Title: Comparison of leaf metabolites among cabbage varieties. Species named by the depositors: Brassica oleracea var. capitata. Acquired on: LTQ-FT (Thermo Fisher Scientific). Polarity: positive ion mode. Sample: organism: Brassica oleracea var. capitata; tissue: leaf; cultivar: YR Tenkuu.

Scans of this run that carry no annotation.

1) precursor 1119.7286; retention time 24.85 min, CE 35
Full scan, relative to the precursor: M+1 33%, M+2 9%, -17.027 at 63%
#m/z	int
1074.2916	100
855.4874	80
919.5154	67
1030.3253	57
1003.7139	54
1052.1650	44
758.2726	38
1101.2538	35
828.9293	29
314.9256	28
1092.9053	26

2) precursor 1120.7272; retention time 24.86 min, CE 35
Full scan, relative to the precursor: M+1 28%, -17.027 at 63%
#m/z	int
989.9713	100
1106.4878	74
1007.7782	45
878.0017	41
1099.9216	39
1093.8264	35
889.8423	29
602.5903	26
829.6045	24
1103.0278	23
776.2132	22
879.0328	20
836.5133	17
1059.1123	17
964.3979	12
758.2614	11
994.7073	10
738.1057	9
682.2167	9
1049.0222	8
654.1182	8
554.8454	8
678.1353	7
948.5631	6
722.7945	5

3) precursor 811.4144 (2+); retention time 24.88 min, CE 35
#m/z	int
736.6653	100
680.0875	49
788.1118	18
1164.5139	17
737.5310	16
722.6499	13
666.0897	11
1165.5076	10
680.9770	8
1065.4203	7
1221.5532	6
793.5069	6
727.7603	5
801.7646	5
788.9501	5
1222.5398	4
1066.5533	4

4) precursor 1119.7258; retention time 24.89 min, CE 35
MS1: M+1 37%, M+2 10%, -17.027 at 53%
#m/z	int
1092.9746	100
811.9471	70
980.3147	66
777.9010	45
1074.0479	31
1091.4584	27
1082.8916	26
928.5616	23
1079.2421	14
776.3680	12
869.5806	10

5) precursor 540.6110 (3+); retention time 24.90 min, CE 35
#m/z	int
491.3044	100
453.8561	89
497.6782	75
334.8175	65
432.5522	58
680.3118	57
512.2026	57
736.6530	52
892.6858	52
523.2792	42
395.9484	36
449.3044	36
1165.7933	25
281.1793	20
312.9478	19
283.3455	18
399.3973	18
538.5369	16
319.2915	15
522.5832	14
403.7216	14
507.1663	14
269.1888	14
482.1387	14
379.2711	13
801.6479	12
441.6487	9
496.9312	6
470.6354	6

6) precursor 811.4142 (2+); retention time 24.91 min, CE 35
#m/z	int
736.7450	100
680.1890	45
737.4323	26
1165.5575	17
666.2266	16
788.2289	14
793.5988	11
1164.5581	10
722.7576	10
680.8475	10
1222.6814	8
1066.5413	7
788.9979	7
1166.6414	6
1221.8042	6
1065.5446	5
728.5981	5
723.4600	5
995.4817	4

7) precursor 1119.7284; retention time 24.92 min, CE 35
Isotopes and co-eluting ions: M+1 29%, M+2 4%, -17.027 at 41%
#m/z	int
1020.6210	100
1049.4907	99
988.2823	29
405.3432	27
619.1981	26
669.2830	19
1101.2740	10

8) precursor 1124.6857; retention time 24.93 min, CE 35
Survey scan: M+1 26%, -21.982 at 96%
#m/z	int
1066.6309	100
1065.6455	71
1106.6714	24
1105.6757	16
995.5634	6
994.5264	6

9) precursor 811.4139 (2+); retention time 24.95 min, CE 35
#m/z	int
736.6104	100
680.5030	37
737.4630	21
679.7451	17
788.6238	16
1164.5463	15
722.6957	13
1165.5503	12
666.1193	11
787.7744	8
1065.5259	7
1222.6067	6
793.8682	6
1221.5044	6
793.0704	6
1166.4983	5

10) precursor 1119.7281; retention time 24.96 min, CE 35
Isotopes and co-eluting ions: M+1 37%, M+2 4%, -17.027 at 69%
#m/z	int
816.6481	100
1091.9003	82
894.2974	47
911.6688	45
895.3744	39
686.6662	37
696.3660	18
527.3384	10

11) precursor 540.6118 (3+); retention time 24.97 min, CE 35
#m/z	int
523.2731	100
418.8105	62
736.4674	58
496.1429	54
215.2291	54
482.5616	49
378.0513	42
410.1064	36
471.9958	30
207.2713	28
235.3120	28
364.9040	28
522.1296	26
410.9538	26
478.4511	25
239.8460	25
381.7357	22
360.1760	19
493.9625	13
504.5814	12
452.2918	12
664.3948	10
399.1216	10
393.5157	8
520.7715	7
808.8431	7
311.1994	7
431.3639	7

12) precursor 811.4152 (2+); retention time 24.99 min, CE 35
#m/z	int
736.6718	100
680.1669	48
737.4721	23
788.4529	19
1165.5747	15
1164.5046	13
722.6939	12
666.1639	11
680.8826	9
787.7244	7
1065.5078	6
1066.5300	6
1221.5950	6
793.1827	5
1166.6207	5
793.9087	5
727.7701	5
1222.6528	5

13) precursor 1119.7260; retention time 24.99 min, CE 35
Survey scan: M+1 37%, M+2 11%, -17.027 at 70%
#m/z	int
1092.4678	100
1072.2568	65
810.3297	48
671.0561	48
491.7834	42
949.1475	29
890.6743	23
850.5436	23
821.2838	20
341.4159	15
1075.5945	9
680.2339	5

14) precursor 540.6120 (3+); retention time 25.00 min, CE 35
#m/z	int
985.5623	100
522.4529	100
461.5010	85
504.1285	81
309.9705	77
405.5079	64
488.9471	64
495.1652	56
446.5089	48
784.6033	45
338.1104	45
364.3347	43
411.1093	41
378.4238	41
523.1348	30
736.5518	25
360.3398	24
471.6451	23
394.3411	23
223.1550	19
258.8698	17
313.0241	16
251.3496	14
359.1253	13
454.5167	10
512.0720	9

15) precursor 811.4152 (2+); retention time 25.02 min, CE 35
#m/z	int
736.6390	100
680.1387	49
737.4918	26
788.1343	21
1164.4958	18
681.0048	14
1165.5762	11
722.6632	11
666.4932	10
1221.6646	9
1065.4443	7
793.7902	7
1066.4399	6
793.0020	6
789.0192	5
1166.6514	5
727.7014	4
1222.5927	4
665.7227	4

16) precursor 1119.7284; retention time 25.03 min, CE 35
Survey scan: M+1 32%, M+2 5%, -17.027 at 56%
#m/z	int
339.0123	100
924.3784	91
999.9548	73
1091.5546	73
949.4971	32
482.1106	32
1057.6880	31
1045.9381	24
609.3947	22
1016.3025	12

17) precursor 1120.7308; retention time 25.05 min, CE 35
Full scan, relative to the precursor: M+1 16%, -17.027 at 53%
#m/z	int
990.0430	100
1093.8142	44
1077.6996	43
735.2856	38
1007.6923	38
653.8236	35
1088.0112	31
877.9899	30
948.2787	25
995.0565	23
819.7357	21
939.6079	20
796.4983	19
836.3114	16
678.5408	14
798.3945	13
778.1456	13
965.0996	13
1062.7312	10
813.2130	10
995.8472	10
545.9007	9
964.4563	9
657.9528	9
846.2073	8
789.8455	8
881.3635	8
723.7443	8
523.3663	7
692.5103	7
677.7173	5
760.1605	5
1010.5403	5
976.6665	4

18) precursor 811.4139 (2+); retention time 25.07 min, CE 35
#m/z	int
736.6911	100
680.1450	56
737.5801	27
788.1051	21
680.9869	15
666.1439	15
1165.5659	15
1164.5198	13
723.1375	10
1065.5471	7
1221.5618	6
1222.5220	6
788.9612	6
722.4123	5
793.8710	5
793.2370	5
1066.6052	5
1166.6733	5

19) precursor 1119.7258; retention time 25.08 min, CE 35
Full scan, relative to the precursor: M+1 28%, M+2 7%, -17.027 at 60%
#m/z	int
811.1144	100
738.2275	67
1091.7720	65
1083.4387	61
1100.9714	43
879.7794	43
834.4191	38
975.3284	37
1075.6299	31
764.2313	25
729.3085	19
602.3505	8

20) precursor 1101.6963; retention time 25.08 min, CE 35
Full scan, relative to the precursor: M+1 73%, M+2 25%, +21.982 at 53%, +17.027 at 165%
#m/z	int
665.2499	100
647.3362	32
1083.6970	22
485.2943	16
1043.5695	16
607.3394	14
486.2950	8
891.3988	8
892.4172	5
339.0822	5
988.4929	5
632.1659	4

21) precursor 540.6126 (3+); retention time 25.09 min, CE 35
#m/z	int
736.6364	100
491.2661	35
482.9988	13
458.6959	11
509.9919	9
526.1663	9
390.5734	9
379.2366	8
190.3991	8
801.3685	7
263.4877	7
526.9620	7
585.4729	6
523.4407	6
522.4700	6
377.9390	5
327.1929	5
328.1567	5
1065.8329	4
471.2573	4

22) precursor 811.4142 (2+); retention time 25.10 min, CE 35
#m/z	int
736.5848	100
680.0839	50
737.4622	20
788.1279	17
1164.5620	17
1165.5286	13
722.6617	12
681.0023	9
666.5724	9
793.3810	9
1065.5161	8
1221.5450	8
665.8510	8
1066.5012	5
727.7265	5
1222.6025	5
788.9875	5

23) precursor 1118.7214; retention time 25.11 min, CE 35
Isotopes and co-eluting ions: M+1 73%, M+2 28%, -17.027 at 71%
#m/z	int
1081.6047	100
667.3443	80
451.0314	15

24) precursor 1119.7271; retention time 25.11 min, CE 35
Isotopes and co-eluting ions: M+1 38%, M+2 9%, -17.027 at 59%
#m/z	int
1087.1208	100
832.3574	94
1033.0690	84
906.3397	81
938.4928	62
1101.5613	55
674.1844	45
893.4910	28
455.4583	16

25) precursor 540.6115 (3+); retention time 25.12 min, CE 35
#m/z	int
529.1191	100
522.1815	91
736.1807	84
523.2635	57
532.4048	52
496.0883	40
443.1690	40
493.9294	33
483.1406	32
435.1327	32
508.0048	29
422.8664	26
437.1102	26
295.5782	25
470.2340	25
411.8076	21
211.4066	20
389.4204	16
471.9854	15
525.3697	15
808.3325	12
360.9894	12
459.9613	12
424.2706	9

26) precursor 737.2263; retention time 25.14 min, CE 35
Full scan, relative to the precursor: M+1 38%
#m/z	int
369.0303	100
207.1751	15
351.1097	11

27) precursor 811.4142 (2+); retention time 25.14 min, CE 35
#m/z	int
736.6003	100
680.1259	46
737.4514	18
788.1813	17
1164.5780	16
1165.5496	13
666.0729	13
723.0284	9
680.9981	8
789.0199	6
1065.4561	6
801.6725	5
1221.5878	5
722.3740	5
1222.5618	5
793.4142	4
1066.4890	4

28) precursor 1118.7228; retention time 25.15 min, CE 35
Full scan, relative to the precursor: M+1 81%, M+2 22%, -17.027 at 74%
#m/z	int
1055.6345	100
1100.4495	82
822.0793	50
608.0366	27
1088.0396	26
670.2327	24
909.6973	16

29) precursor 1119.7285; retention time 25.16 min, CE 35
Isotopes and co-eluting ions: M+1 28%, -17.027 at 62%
#m/z	int
821.5820	100
763.5842	80
957.5558	60
679.5831	49
982.7107	40

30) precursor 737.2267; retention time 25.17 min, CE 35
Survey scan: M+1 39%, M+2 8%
#m/z	int
369.0263	100
207.1034	13
351.0428	11

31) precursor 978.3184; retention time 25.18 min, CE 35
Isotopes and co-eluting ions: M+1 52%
#m/z	int
914.3222	100
845.9235	91
736.5220	78
686.9084	61
803.5674	49
822.0795	49
941.4512	49
847.9744	47
960.6152	45
869.8758	41
527.3613	35
959.7558	27
934.2598	24
834.3798	20

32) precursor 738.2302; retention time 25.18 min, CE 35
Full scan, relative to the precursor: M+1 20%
#m/z	int
369.0637	100
370.1378	78
351.0258	21
208.2447	16
207.1217	12
584.0325	6
352.0927	6

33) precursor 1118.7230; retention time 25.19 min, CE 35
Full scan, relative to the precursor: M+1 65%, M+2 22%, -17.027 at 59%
#m/z	int
941.7500	100
1102.9518	70
897.5131	60
894.1179	55
969.3851	52
1100.5684	17
653.9130	16

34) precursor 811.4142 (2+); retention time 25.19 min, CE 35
#m/z	int
737.0527	100
680.1205	68
736.3369	61
1164.5522	20
788.2076	20
722.6745	19
666.0554	15
1165.5621	14
680.9857	14
793.2923	12
1222.5730	9
1065.5436	9
728.0659	8
801.8882	7
1066.5256	7
1221.5688	7
789.0693	5
723.4720	5
994.4646	4

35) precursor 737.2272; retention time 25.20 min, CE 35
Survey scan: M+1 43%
#m/z	int
369.0564	100
351.0759	14
207.1177	11

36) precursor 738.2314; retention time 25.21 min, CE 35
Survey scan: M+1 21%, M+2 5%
#m/z	int
369.0527	100
370.1105	95
207.1747	16
352.1455	14
351.1891	14
208.2212	8

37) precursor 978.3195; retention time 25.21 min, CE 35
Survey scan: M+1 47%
#m/z	int
736.9886	100
515.5126	35
700.4274	24
759.2751	22
638.1789	15
438.0831	7

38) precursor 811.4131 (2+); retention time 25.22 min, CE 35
#m/z	int
736.6367	100
680.1478	50
737.4156	25
788.1514	16
1164.5870	16
666.2047	15
722.7546	14
1165.5807	13
681.0449	12
793.4800	11
788.8659	8
1221.6177	7
801.7863	6
1065.5349	6
1222.6361	5
1166.6219	5
1066.5145	5

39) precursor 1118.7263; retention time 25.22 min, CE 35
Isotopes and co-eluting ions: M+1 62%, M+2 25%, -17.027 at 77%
#m/z	int
614.2945	100
972.8820	31
758.4480	29
884.9906	24
1101.0681	15
649.3362	12

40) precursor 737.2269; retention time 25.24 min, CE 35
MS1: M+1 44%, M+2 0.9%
#m/z	int
369.0439	100
351.0493	16
207.1526	14
